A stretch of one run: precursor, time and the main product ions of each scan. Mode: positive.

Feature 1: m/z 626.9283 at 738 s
99.0434;2920  133.0856;5239  149.0957;10000  177.1108;5103  221.1358;2372  232.1302;3569  249.1126;6035  254.1420;2893  276.1566;3792  293.1384;8052  298.1660;2656  320.1834;2737  412.2381;2135  414.2161;2778  513.3935;9453  514.3966;3708  557.4207;4197  611.3253;2488

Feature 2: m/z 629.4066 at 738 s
99.0431;1840  133.0846;4136  144.0754;2239  149.0953;10000  177.1109;2888  188.1025;2037  210.1153;1671  232.1285;2632  249.1115;5586  254.1423;2311  276.1548;2556  293.1372;5742  414.2151;1395  513.3924;7651  514.3942;2832  557.4180;2155  558.4233;1538  611.3257;2063

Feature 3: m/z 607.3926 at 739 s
99.0429;2893  133.0853;4944  144.0759;3970  149.0954;10000  166.0910;3220  177.1109;4597  232.1277;4963  249.1113;8120  254.1427;7539  293.1371;6255  311.2578;4541  391.1918;4016  392.1970;4138  474.7448;2837  513.3944;8633  514.3953;3342  557.4174;3333  567.2944;3118

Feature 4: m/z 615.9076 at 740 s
133.0855;2006  144.0777;2451  149.0958;7290  177.1107;2052  249.1127;3625  254.1417;1119  293.1374;3254  298.1688;1268  333.2426;1350  392.2012;2428  474.2464;2010  474.7458;1180  513.3951;2437  557.4200;1117  567.2966;1805  607.3940;3472  607.8951;3276  615.9072;10000

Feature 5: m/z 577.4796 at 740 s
107.0855;429  123.1197;421  133.0877;357  155.1061;274  279.2299;318  293.1386;274  293.2058;695  295.2245;433  296.2332;619  323.2522;659  575.4184;282  575.4609;845  577.4806;10000

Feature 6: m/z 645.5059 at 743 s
107.0862;318  227.1923;313  249.1464;443  283.2598;438  307.2616;1372  348.2321;356  349.2372;525  391.2413;342  607.5103;318  642.4792;1405  643.4901;10000  645.5029;7856

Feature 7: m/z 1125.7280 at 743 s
133.0844;611  145.0496;540  149.0938;452  150.0955;531  177.1131;268  189.0756;443  440.4012;335  514.4039;389  557.4150;1427  558.4212;912  1120.7721;1138  1121.7700;941  1122.7799;925  1125.7258;10000

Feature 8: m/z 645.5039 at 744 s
105.0688;360  147.1103;289  249.1429;226  283.2586;275  307.2644;897  349.2350;247  351.2446;342  607.5209;356  630.6194;303  642.4781;826  643.4902;10000  643.5730;403  645.5048;3691

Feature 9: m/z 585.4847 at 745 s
109.1040;620  119.0867;723  121.1005;556  135.1159;970  144.0723;540  173.1339;525  209.1563;652  219.2098;739  269.2428;739  279.2347;1065  283.2706;779  311.2582;1224  329.2464;517  547.4532;501  553.4639;779  583.4651;644  583.5385;684  585.4858;10000

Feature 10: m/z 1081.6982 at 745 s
99.0419;225  145.0485;431  149.0983;503  177.1090;304  189.0771;535  233.0997;617  277.1271;346  439.3914;232  513.3847;594  514.4004;483  557.4164;741  558.4220;947  559.4229;307  1076.7385;415  1077.7426;872  1078.7485;950  1079.7676;359  1081.6979;10000

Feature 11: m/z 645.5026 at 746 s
262.2491;201  307.2601;325  323.2541;249  325.3091;258  349.2337;495  350.2369;318  399.2812;261  642.4802;765  643.4916;10000  645.5005;3359

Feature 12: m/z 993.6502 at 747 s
99.0437;137  133.0847;222  145.0488;261  149.0950;423  150.0981;99  177.1105;114  189.0761;134  233.1022;229  513.3950;143  514.3947;155  557.4208;367  558.4227;505  559.4329;120  988.6942;414  989.6980;1039  990.7019;411  991.6959;295  993.6507;10000

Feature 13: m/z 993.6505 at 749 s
99.0434;309  133.0871;437  145.0492;334  149.0944;826  177.1085;463  189.0754;440  233.1034;456  234.1063;278  277.1277;517  514.4019;388  557.4196;721  558.4261;592  972.6592;388  988.7001;746  989.7020;1151  990.6980;823  991.7059;445  993.6506;10000

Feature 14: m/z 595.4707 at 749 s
95.0842;828  161.1305;602  186.1242;1062  265.2491;986  279.2317;715  283.2617;1198  297.2480;685  297.2808;1454  299.2578;632  313.2719;3096  314.2785;1099  337.2718;1823  338.2723;625  560.4760;663  575.4998;1144  593.4478;760  593.5181;648  595.4684;10000

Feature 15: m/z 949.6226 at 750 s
133.0851;170  145.0481;182  149.0958;638  177.1110;229  189.0746;256  233.1023;276  234.1124;126  513.3950;263  514.3990;137  557.4228;209  558.4255;712  602.4565;126  929.6255;118  944.6696;137  945.6704;1084  946.6786;507  947.6691;182  949.6226;10000

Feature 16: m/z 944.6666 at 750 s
99.0461;1854  133.0867;2285  145.0492;1459  149.0963;4075  163.1145;680  175.0948;1186  177.1125;1146  189.0744;1791  233.1019;1448  249.1134;1238  277.1283;977  497.2648;739  513.3909;1581  557.4170;4836  558.4271;1442  928.6422;1128  941.6039;680  944.6690;10000

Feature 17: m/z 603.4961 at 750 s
133.0999;875  135.1167;823  161.1278;953  186.1279;710  263.2349;745  279.2385;789  293.2452;2452  294.2498;771  305.2492;806  307.2227;962  321.2366;797  341.2480;840  349.2353;867  403.3477;858  571.4742;1040  585.4879;1230  601.4839;3015  603.4964;10000

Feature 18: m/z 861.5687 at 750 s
99.0431;87  144.0769;96  145.0502;128  149.0949;299  189.0765;106  242.2827;78  249.1124;130  250.1134;79  558.4224;149  595.2635;119  840.5896;122  841.5844;83  857.6133;419  858.5504;211  858.6234;331  859.5665;101  859.6143;132  861.5705;10000

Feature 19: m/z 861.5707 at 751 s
133.0854;96  145.0487;73  149.0956;136  557.4189;80  558.4219;142  840.5894;83  857.6188;302  858.6200;194  859.5452;61  859.6165;56  861.5719;10000

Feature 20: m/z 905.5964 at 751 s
133.0848;86  144.0747;111  145.0480;131  149.0968;137  150.0990;108  233.1030;136  234.1069;86  293.1432;84  557.4173;108  558.4198;168  884.6085;81  885.6183;78  900.6418;115  901.6408;728  902.6387;732  903.1253;174  903.6381;179  905.5969;10000

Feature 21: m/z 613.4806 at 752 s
95.0876;1293  141.1267;1095  195.1751;1179  245.2274;1163  247.2400;1202  264.2681;1293  265.2571;1300  279.2289;1064  281.2466;1818  283.2638;1969  297.2398;1133  297.2778;3635  299.2577;10000  300.2632;2357  321.2402;2053  610.4454;905  611.4653;2357  613.4802;8550

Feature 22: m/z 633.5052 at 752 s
121.0923;511  161.1449;441  293.2472;662  309.2488;345  324.2552;587  333.2376;388  335.2179;888  336.2255;538  337.2354;2578  338.2366;1383  339.2450;624  342.2620;474  631.1606;382  631.4905;4727  633.5067;10000

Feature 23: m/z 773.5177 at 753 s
99.0432;102  133.0855;74  149.0955;184  150.0994;75  243.1183;52  339.3009;59  507.2239;149  639.3259;60  707.0128;55  769.2542;58  769.5593;52  769.9881;168  770.4999;71  770.5769;73  770.9824;51  771.5014;130  773.5190;10000

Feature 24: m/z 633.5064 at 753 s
293.2513;322  335.2164;871  336.2224;281  337.2344;3552  338.2390;692  339.2444;402  342.2696;399  353.2634;220  603.4962;217  617.4788;239  630.4833;364  630.5270;332  631.1756;377  631.4031;271  631.4887;2262  633.5067;10000

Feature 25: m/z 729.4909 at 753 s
127.0346;67  149.0968;159  249.1132;71  463.1931;209  464.1940;74  557.4112;64  685.4210;51  704.9741;63  708.5172;55  709.5179;52  725.5240;124  727.4810;69  727.6319;57  729.4926;10000

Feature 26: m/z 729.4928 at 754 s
149.0943;63  463.1935;146  729.4937;10000

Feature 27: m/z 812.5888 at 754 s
99.0433;1050  133.0848;1014  145.0498;2214  149.0959;4377  150.0968;1204  165.0903;904  189.0754;821  233.1005;1552  249.1109;2183  293.1374;690  365.1793;868  513.3940;1978  514.4005;714  557.4190;3328  558.4254;1227  795.5632;1598  796.5594;734  812.5877;10000

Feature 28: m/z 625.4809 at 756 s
149.1305;1068  180.1098;916  231.1378;1109  233.1501;857  257.1887;849  273.1442;1757  279.2300;1268  287.1604;874  293.2108;1075  297.2435;1495  330.2140;1932  331.2167;2244  604.5011;1168  622.4719;1504  622.5360;2991  622.6483;1337  623.4669;10000  625.4803;7969

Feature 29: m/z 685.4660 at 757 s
149.0959;235  150.1023;220  177.1129;182  282.2775;115  419.1699;213  420.1782;127  513.3936;129  514.3944;217  617.5109;146  619.5313;521  620.5267;242  682.4574;144  683.4327;370  683.5163;310  685.4649;10000

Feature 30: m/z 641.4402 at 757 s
144.0859;480  283.2665;436  293.2466;795  297.2805;594  309.2398;432  417.3713;498  503.4044;485  553.4655;345  583.4474;428  585.4901;354  603.5008;864  604.4992;358  605.5141;1436  606.5186;842  623.4068;367  638.5289;436  639.4946;834  641.4403;10000

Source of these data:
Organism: Homo sapiens
Mass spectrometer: maXis
Study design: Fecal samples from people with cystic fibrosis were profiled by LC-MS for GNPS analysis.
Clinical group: cystic fibrosis
Material: feces
Project: CF Fecal study
Tags: cystic fibrosis, fecal
